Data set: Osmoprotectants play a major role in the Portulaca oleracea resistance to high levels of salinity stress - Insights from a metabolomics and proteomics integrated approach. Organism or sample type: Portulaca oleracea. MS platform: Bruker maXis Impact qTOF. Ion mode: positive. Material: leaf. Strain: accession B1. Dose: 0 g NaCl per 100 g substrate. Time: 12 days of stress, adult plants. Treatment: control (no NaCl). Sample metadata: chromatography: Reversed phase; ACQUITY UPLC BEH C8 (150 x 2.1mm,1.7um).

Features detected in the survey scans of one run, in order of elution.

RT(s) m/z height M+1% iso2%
659 780.560 1.0e3 - -
659 531.853 8.1e2 - -
660 509.851 1.1e3 - -
661 297.243 1.0e3 - -
662 386.401 1.3e3 - -
662 681.494 8.8e2 - -
662 835.940 8.0e2 - -
663 751.539 9.2e2 - -
663 662.151 8.7e2 - -
663 739.874 7.8e2 - -
663 367.114 9.9e2 - -
664 900.744 1.7e3 - -
664 308.195 8.6e2 - -
664 926.167 7.8e2 - -
664 896.645 9.1e2 - -
664 874.970 8.8e2 - -
664 707.654 8.1e2 - -
665 388.255 1.1e3 - -
665 336.930 1.0e3 - -
665 453.788 9.1e2 - -
666 664.467 8.0e2 - -
666 955.190 7.9e2 - -
666 781.061 9.0e2 - -
666 897.147 8.5e2 - -
666 863.677 8.2e2 - -
667 371.230 1.1e3 - -
667 623.033 7.7e2 - -
667 461.364 1.1e3 - -
667 739.207 8.0e2 - -
668 901.747 1.3e3 - -
668 930.851 1.3e3 - -
669 867.623 1.0e3 - -
670 438.380 9.7e2 - -
670 541.497 8.6e2 - -
670 368.426 8.6e2 - -
670 894.319 8.4e2 - -
670 431.243 8.1e2 - -
670 424.898 9.9e2 - -
670 1521.974 7.6e2 - -
671 728.585 1.4e3 - -
671 300.897 1.2e3 - -
671 739.875 9.2e2 - -
671 433.334 9.0e2 - -
672 306.895 1.1e3 - -
672 931.854 8.4e2 - -
672 809.581 8.4e2 - -
672 817.264 8.0e2 - -
672 758.552 8.2e2 - -
672 300.930 8.2e2 - -
673 523.866 1.1e3 - -
673 874.971 9.5e2 - -
673 777.899 8.7e2 - -
673 712.612 7.9e2 - -
673 371.102 9.1e2 - -
674 486.308 1.0e3 - -
674 729.586 7.9e2 - -
675 752.042 9.3e2 - -
675 984.209 9.7e2 - -
675 955.188 9.2e2 - -
676 297.243 7.7e2 - -
676 345.134 1.2e3 - -
676 671.598 7.7e2 - -
677 433.333 7.9e2 - -
677 723.021 1.0e3 - -
678 557.471 9.9e2 - -
678 868.124 9.8e2 - -
678 299.259 9.7e2 - -
678 315.158 8.5e2 - -
678 709.557 8.1e2 - -
678 836.277 1.0e3 - -
678 926.166 9.0e2 - -
678 855.625 8.3e2 - -
678 327.079 7.7e2 - -
679 722.518 8.4e2 - -
679 952.784 1.0e3 - -
679 495.833 8.9e2 - -
679 719.858 7.6e2 - -
680 397.273 9.3e2 - -
680 509.850 9.0e2 - -
680 816.929 9.6e2 - -
681 835.941 9.6e2 - -
681 354.286 8.0e2 - -
682 838.602 1.1e3 - -
682 1071.269 8.7e2 - -
682 751.539 8.6e2 80 -
682 482.407 8.4e2 - -
682 645.586 7.6e2 - -
682 817.265 7.6e2 - -
683 297.246 9.0e2 - -
683 473.830 8.8e2 - -
683 485.813 8.8e2 - -
683 315.155 8.3e2 - -
684 308.194 9.8e2 - -
684 954.689 9.4e2 - -
685 874.971 1.1e3 - -
685 797.582 9.6e2 - -
685 698.596 7.8e2 - -
686 362.868 1.0e3 - -
686 353.268 9.8e2 - -
686 531.854 9.3e2 - -
686 984.712 8.3e2 - -
686 739.539 9.5e2 - -
686 1129.315 7.6e2 - -
687 438.381 1.1e3 - -
688 486.307 9.6e2 - -
688 706.652 1.3e3 - -
688 681.496 1.1e3 - -
688 1521.975 8.6e2 - -
689 473.831 8.6e2 - -
690 436.279 1.4e3 - -
690 758.888 9.2e2 - -
690 836.612 8.8e2 - -
690 835.943 8.2e2 - -
690 549.409 9.3e2 - -
690 306.894 8.8e2 - -
691 780.559 1.0e3 - -
691 371.230 9.3e2 - -
691 897.145 9.2e2 - -
691 549.406 9.1e2 - -
691 363.311 7.9e2 - -
691 693.641 7.6e2 - -
691 324.154 1.2e3 - -
691 430.915 9.9e2 - -
692 431.242 9.4e2 - -
692 1012.726 7.8e2 - -
693 868.125 9.2e2 - -
693 313.274 7.6e2 - -
694 547.473 1.4e3 - -
694 623.033 9.2e2 - -
694 468.392 7.8e2 - -
695 360.324 8.9e2 - -
695 751.538 1.0e3 - -
695 781.061 9.0e2 - -
696 378.899 8.8e2 - -
696 739.540 1.0e3 - -
696 522.599 8.3e2 - -
697 296.332 1.2e3 - -
697 855.289 8.0e2 - -
698 306.895 1.2e3 - -
698 297.243 9.8e2 - -
698 1075.893 9.7e2 - -
699 353.268 9.7e2 - -
699 473.829 9.2e2 - -
699 809.581 9.1e2 - -
699 925.665 8.8e2 - -
700 722.517 1.0e3 - -
700 406.331 1.0e3 - -
700 739.204 8.5e2 - -
701 816.929 1.2e3 - -
702 700.844 1.1e3 - -
702 388.256 9.9e2 - -
702 299.258 9.6e2 - -
702 461.364 9.0e2 - -
703 926.167 1.0e3 - -
703 896.643 9.5e2 - -
703 1032.785 8.3e2 - -
703 913.665 9.8e2 - -
703 353.267 9.4e2 - -
703 509.850 8.7e2 - -
704 758.885 8.9e2 - -
704 471.499 1.2e3 - -
704 654.335 9.7e2 - -
704 297.243 9.3e2 - -
705 468.390 7.7e2 - -
705 345.134 1.3e3 - -
705 1015.809 9.2e2 - -
705 430.914 8.8e2 - -
706 723.018 9.0e2 - -
706 378.902 8.4e2 - -
706 855.626 8.2e2 - -
706 315.159 9.6e2 - -
706 1042.248 8.8e2 - -
707 1010.856 1.1e3 - -
707 897.145 9.4e2 - -
707 894.652 8.2e2 - -
707 758.553 8.0e2 - -
708 475.450 1.5e3 46 -
708 549.407 1.3e3 - -
708 453.468 1.2e3 - -
708 308.195 7.6e2 - -
708 339.346 1.3e3 - -
708 664.468 1.0e3 - -
708 809.580 1.0e3 71 -
709 1011.859 1.0e3 - -
709 300.896 9.8e2 - -
709 955.188 8.0e2 - -
709 701.183 7.6e2 - -
709 368.426 8.2e2 - -
710 393.447 1.4e3 - -
710 816.930 9.4e2 - -
710 367.114 8.8e2 - -
710 751.537 8.7e2 - -
710 781.060 7.9e2 - -
710 453.786 7.7e2 - -
710 489.808 1.6e3 - -
710 855.289 9.7e2 - -
710 491.425 8.3e2 - -
711 661.816 1.1e3 - -
711 433.333 7.7e2 - -
711 868.124 9.2e2 - -
